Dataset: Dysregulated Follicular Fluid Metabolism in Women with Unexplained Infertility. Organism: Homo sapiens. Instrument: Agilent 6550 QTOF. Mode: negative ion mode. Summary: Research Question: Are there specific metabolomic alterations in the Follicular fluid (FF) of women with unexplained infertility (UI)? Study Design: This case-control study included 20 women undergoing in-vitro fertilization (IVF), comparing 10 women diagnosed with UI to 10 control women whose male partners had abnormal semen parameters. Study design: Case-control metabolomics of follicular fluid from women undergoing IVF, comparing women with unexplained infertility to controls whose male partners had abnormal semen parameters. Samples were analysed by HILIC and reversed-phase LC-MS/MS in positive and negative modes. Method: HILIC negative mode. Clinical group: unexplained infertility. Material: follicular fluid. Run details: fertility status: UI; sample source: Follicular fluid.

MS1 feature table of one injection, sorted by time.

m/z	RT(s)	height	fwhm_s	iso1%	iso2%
229.997	264	7.0e2	32	-	-
258.993	266	4.6e2	5	-	-
135.026	266	4.2e2	13	-	-
155.952	266	3.7e2	25	-	-
154.991	266	3.5e2	20	-	-
340.998	266	2.8e2	11	-	-
114.023	267	9.0e2	32	-	-
179.055	267	7.0e2	19	-	-
244.983	267	4.5e2	8	-	-
249.867	267	4.1e2	22	-	-
171.040	268	1.0e3	15	-	-
188.998	268	4.9e2	17	-	-
188.951	268	4.6e2	21	-	-
308.997	268	4.5e2	12	-	-
314.984	268	4.0e2	10	-	-
238.093	268	3.6e2	12	-	-
146.024	268	3.6e2	17	-	-
210.951	269	8.8e2	19	-	-
180.977	269	6.6e2	7	-	-
302.987	269	4.0e2	17	-	-
172.977	272	1.0e3	34	-	-
132.997	272	7.3e2	39	-	-
166.830	272	6.9e2	11	-	-
270.979	272	3.7e2	7	-	-
207.931	273	6.6e2	7	-	-
283.265	273	6.2e2	20	-	-
300.992	273	5.2e2	12	-	-
163.001	274	5.9e2	27	-	-
288.993	275	3.9e2	13	-	-
346.995	275	3.6e2	15	-	-
132.993	276	8.1e2	19	-	-
156.895	276	7.9e2	21	-	-
133.013	276	6.1e2	118	-	-
326.990	276	5.4e2	37	-	-
282.983	276	4.6e2	24	-	-
296.997	277	4.9e2	20	-	-
216.994	277	3.9e2	7	-	-
171.833	277	3.5e2	12	-	-
176.825	277	3.1e2	14	-	-
181.836	278	4.1e2	12	-	-
